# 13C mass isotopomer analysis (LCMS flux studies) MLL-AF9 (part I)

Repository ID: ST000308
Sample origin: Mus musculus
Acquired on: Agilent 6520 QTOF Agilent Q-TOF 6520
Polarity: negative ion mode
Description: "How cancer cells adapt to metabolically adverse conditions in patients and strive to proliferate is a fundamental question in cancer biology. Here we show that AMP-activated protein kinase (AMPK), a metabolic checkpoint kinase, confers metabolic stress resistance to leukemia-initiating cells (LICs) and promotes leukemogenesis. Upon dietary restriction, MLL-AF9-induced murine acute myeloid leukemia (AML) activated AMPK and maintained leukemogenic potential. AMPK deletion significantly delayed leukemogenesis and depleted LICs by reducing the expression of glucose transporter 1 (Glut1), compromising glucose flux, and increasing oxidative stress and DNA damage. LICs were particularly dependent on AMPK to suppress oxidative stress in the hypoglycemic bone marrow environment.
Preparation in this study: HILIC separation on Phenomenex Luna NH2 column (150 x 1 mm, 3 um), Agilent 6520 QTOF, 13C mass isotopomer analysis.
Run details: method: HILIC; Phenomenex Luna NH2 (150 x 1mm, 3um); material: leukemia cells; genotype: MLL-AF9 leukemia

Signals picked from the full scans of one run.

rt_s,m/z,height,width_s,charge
10,134.894,4.8e3,7,-
10,580.082,1.3e3,9,-
12,136.891,1.5e3,7,-
12,329.088,1.4e3,10,-
17,467.154,1.2e3,10,-
18,274.049,1.6e3,13,-
20,121.030,1.7e3,11,-
22,582.544,2.0e3,25,-
22,756.561,1.3e3,15,-
23,331.100,1.4e3,52,-
24,345.086,2.3e3,10,-
25,832.611,1.7e3,33,-
29,466.154,2.2e3,24,-
30,794.558,1.4e3,65,-
32,345.090,2.9e3,37,-
32,443.237,2.3e3,19,-
32,347.089,1.4e3,47,-
32,330.083,1.2e3,8,-
33,465.152,5.7e3,22,-
34,871.674,1.4e3,69,-
35,525.140,1.6e3,48,-
35,211.079,1.2e3,16,-
39,832.621,1.7e3,32,-
39,211.077,1.4e3,48,-
39,704.496,1.2e3,16,-
40,445.230,1.3e3,30,-
40,249.974,1.2e3,55,-
42,683.585,1.4e3,31,-
43,802.499,1.9e3,75,-
46,211.081,1.3e3,10,-
47,445.224,1.4e3,7,-
48,465.151,5.9e3,42,-
48,525.136,1.3e3,11,-
49,193.052,1.3e3,41,-
50,634.501,1.6e3,73,-
51,274.051,1.7e3,46,-
53,646.452,1.6e3,73,-
54,399.051,3.2e3,64,-
54,134.895,2.0e3,12,-
57,443.233,2.8e3,57,-
